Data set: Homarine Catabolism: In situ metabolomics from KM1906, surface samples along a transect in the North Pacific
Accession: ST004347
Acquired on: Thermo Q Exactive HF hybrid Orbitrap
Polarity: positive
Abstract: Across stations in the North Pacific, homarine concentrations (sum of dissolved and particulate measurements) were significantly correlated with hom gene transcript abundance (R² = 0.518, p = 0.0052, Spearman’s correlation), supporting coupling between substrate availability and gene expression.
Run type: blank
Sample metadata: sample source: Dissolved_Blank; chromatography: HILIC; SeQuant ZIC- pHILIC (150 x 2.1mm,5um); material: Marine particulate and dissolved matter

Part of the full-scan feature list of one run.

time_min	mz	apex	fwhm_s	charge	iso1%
7.63	353.936	2.9e4	31	-	-
7.65	251.223	3.0e4	58	-	-
7.65	178.061	2.4e4	11	-	-
7.65	157.170	2.1e4	70	-	-
7.65	99.092	1.9e4	54	-	-
7.66	208.128	3.4e4	34	-	-
7.66	80.949	1.9e4	16	-	-
7.68	193.095	3.4e4	21	-	-
7.68	342.107	2.7e4	30	-	-
7.68	142.086	2.3e4	13	-	-
7.68	230.065	2.0e4	11	-	-
7.68	155.118	1.8e4	23	-	-
7.68	202.922	1.7e4	14	-	-
7.70	186.197	2.4e4	122	-	-
7.70	313.176	1.7e4	9	-	-
7.70	97.065	1.7e4	34	-	-
7.70	88.022	1.6e4	10	-	-
7.71	84.058	2.7e4	74	-	-
7.71	73.066	2.2e4	85	-	-
7.71	174.113	2.0e4	36	-	-
7.71	680.481	1.8e4	69	-	-
7.73	151.050	8.7e4	22	-	-
7.73	142.080	4.6e4	11	-	-
7.73	202.180	2.1e4	41	-	-
7.73	708.512	2.1e4	30	-	-
7.73	213.094	1.8e4	38	-	-
7.74	141.074	1.3e5	24	-	-
7.74	110.061	6.4e4	14	-	-
7.74	116.127	2.2e4	111	-	-
7.74	354.994	2.1e4	11	-	-
7.74	319.055	1.9e4	5	-	-
7.74	158.097	1.8e4	4	-	-
7.74	98.091	1.6e4	23	-	-
7.76	156.066	1.1e5	10	-	-
7.76	262.144	1.9e4	24	-	-
7.77	172.039	6.5e4	11	-	-
7.77	128.071	4.7e4	6	-	-
7.77	240.952	2.9e4	16	-	-
7.77	213.066	2.7e4	34	-	-
7.77	261.144	1.8e4	10	-	-
7.77	272.092	1.7e4	13	-	-
7.79	242.045	3.8e4	19	-	-
7.79	175.059	2.9e4	24	-	-
7.79	169.122	1.9e4	93	-	-
7.79	243.207	1.7e4	33	-	-
7.80	259.997	8.1e4	17	-	-
7.80	399.109	3.1e4	19	-	-
7.80	155.107	1.8e4	14	-	-
7.80	182.056	1.8e4	13	-	-
7.80	164.092	1.6e4	8	-	-
7.82	180.102	1.8e4	15	-	-
7.83	139.143	1.3e5	26	-	-
7.83	128.071	9.4e4	6	-	-
7.83	98.024	5.7e4	9	-	-
7.83	196.061	3.5e4	17	-	-
7.83	136.051	2.9e4	22	-	-
7.83	116.053	2.0e4	52	-	-
7.83	251.952	1.7e4	5	-	-
7.83	113.060	1.7e4	18	-	-
7.83	295.058	1.6e4	11	-	-
7.85	116.035	6.4e4	9	-	-
7.85	138.137	3.4e4	22	-	-
7.85	234.944	1.7e4	9	-	-
7.87	208.061	4.5e4	40	-	-
7.87	141.034	3.6e4	16	-	-
7.87	191.139	2.6e4	13	-	-
7.87	283.072	2.4e4	65	-	-
7.87	414.951	2.0e4	13	-	-
7.87	92.132	1.8e4	10	-	-
7.87	226.108	1.8e4	7	-	-
7.87	244.264	1.7e4	19	-	-
7.87	324.217	1.7e4	20	-	-
7.88	191.111	4.9e4	111	-	-
7.88	430.058	3.4e4	19	-	-
7.88	142.080	2.9e4	8	-	-
7.88	101.080	1.7e4	26	-	-
7.88	145.170	1.6e4	11	-	-
7.88	520.356	1.6e4	13	-	-
7.90	146.081	8.5e4	15	-	-
7.90	164.046	7.7e4	18	-	-
7.90	93.138	3.7e4	24	-	-
7.90	113.035	3.6e4	13	-	-
7.90	186.028	2.4e4	20	-	-
7.90	244.061	2.0e4	21	-	-
7.90	324.935	1.6e4	9	-	-
7.91	179.045	6.4e4	16	-	-
7.91	167.045	3.4e4	23	-	-
7.91	258.963	2.7e4	18	-	-
7.93	132.066	2.0e4	20	-	-
7.93	94.029	1.9e4	11	-	-
7.94	141.114	9.9e4	112	-	-
7.94	141.038	7.2e4	15	-	-
7.94	111.044	5.6e4	13	-	-
7.94	183.040	1.8e4	10	-	-
7.96	120.056	4.3e4	10	-	-
7.96	98.061	1.8e4	20	-	-
7.97	123.056	1.0e5	19	-	-
7.97	96.056	4.4e4	10	-	-
7.97	101.071	3.7e4	265	-	-
7.97	200.071	3.2e4	24	-	-
7.97	106.066	1.9e4	14	-	-
7.99	188.071	2.2e4	25	-	-
7.99	469.939	2.1e4	5	-	-
7.99	282.076	1.7e4	10	-	-
8.01	109.040	8.8e4	16	-	-
8.01	206.045	5.7e4	18	-	-
8.01	252.080	2.4e4	14	-	-
8.01	84.081	1.9e4	24	-	-
8.01	261.144	1.7e4	26	-	-
8.02	284.295	2.0e4	32	-	-
8.02	416.374	1.8e4	24	-	-
8.02	330.264	1.6e4	9	-	-
8.02	153.077	1.6e4	9	-	-
8.04	93.045	4.6e4	26	-	-
8.04	198.185	2.5e4	41	-	-
8.04	89.060	1.9e4	39	-	-
8.04	136.062	1.8e4	17	-	-
8.05	114.055	3.1e4	20	-	-
8.05	166.975	2.4e4	44	-	-
8.05	203.082	2.2e4	20	-	-
8.05	225.135	1.7e4	29	-	-
8.05	171.186	1.7e4	12	-	-
8.05	432.239	1.6e4	7	-	-
8.05	125.082	1.6e4	19	-	-
8.05	230.098	1.6e4	17	-	-
8.07	162.929	1.8e4	29	-	-
8.08	202.922	1.6e4	34	-	-
8.10	98.072	1.3e5	85	-	-
8.10	124.100	4.3e4	13	-	-
8.10	180.066	4.2e4	20	-	-
8.10	148.112	2.3e4	109	-	-
8.10	280.900	1.8e4	26	-	-
8.11	251.985	1.6e4	41	-	-
8.13	73.085	2.5e4	48	-	-
8.13	109.076	2.2e4	96	-	-
8.15	152.128	1.9e4	14	-	-
8.15	205.964	1.8e4	8	-	-
8.15	158.081	1.6e4	16	-	-
8.16	153.077	1.6e4	16	-	-
8.16	203.966	1.6e4	13	-	-
8.18	258.076	4.6e4	52	-	-
8.19	199.127	2.0e4	45	-	-
8.19	113.060	1.6e4	5	-	-
8.21	338.870	2.0e4	42	-	-
8.21	218.045	1.9e4	24	-	-
8.22	141.074	1.1e5	16	-	-
8.22	356.881	5.2e4	33	-	-
8.22	80.949	2.4e4	32	-	-
8.22	106.972	1.8e4	17	-	-
8.22	142.050	1.6e4	12	-	-
8.22	556.843	1.6e4	13	-	-
8.24	265.177	7.6e4	63	-	-
8.24	142.080	3.2e4	7	-	-
8.24	378.863	2.5e4	52	-	-
8.24	342.108	2.0e4	32	-	-
8.25	166.086	1.3e5	19	-	-
8.25	300.885	4.5e4	71	-	-
8.25	204.066	4.2e4	18	-	-
8.25	402.885	1.7e4	19	-	-
8.25	212.165	1.6e4	31	-	-
8.25	103.132	1.6e4	8	-	-
8.27	186.186	1.8e4	19	-	-
8.27	208.170	1.8e4	13	-	-
8.27	122.547	1.6e4	9	-	-
8.28	130.086	1.2e5	23	-	-
8.28	164.054	5.9e4	18	-	-
8.28	150.055	2.2e4	19	-	-
8.30	241.004	1.8e4	9	-	-
8.32	222.113	6.2e4	18	-	-
8.32	233.056	3.4e4	19	-	-
8.32	279.903	2.0e4	55	-	-
8.32	170.154	1.8e4	29	-	-
8.32	113.035	1.8e4	10	-	-
8.32	252.025	1.7e4	17	-	-
8.33	82.066	1.8e4	7	-	-
8.33	95.019	1.6e4	15	-	-
8.35	196.081	1.9e4	30	-	-
8.35	221.056	1.9e4	20	-	-
8.35	145.170	1.9e4	43	-	-
8.35	319.055	1.8e4	33	-	-
8.35	158.071	1.8e4	22	-	-
8.35	284.295	1.7e4	7	-	-
8.35	101.080	1.7e4	13	-	-
8.36	212.033	5.1e4	59	-	-
8.36	416.848	2.5e4	23	-	-
8.36	165.139	1.9e4	30	-	-
8.36	422.870	1.8e4	28	-	-
8.36	244.264	1.8e4	12	-	-
8.36	151.097	1.7e4	32	-	-
8.36	291.069	1.6e4	9	-	-
8.36	153.091	1.6e4	36	-	-
8.38	227.286	2.2e4	23	-	-
8.39	107.050	6.0e4	24	-	-
8.39	188.032	2.1e4	48	-	-
8.41	168.066	1.2e5	19	-	-
8.41	193.010	4.1e4	14	-	-
8.41	106.075	1.7e4	24	-	-
8.41	304.249	1.6e4	26	-	-
8.42	218.063	3.3e4	13	-	-
8.42	162.985	2.7e4	67	-	-
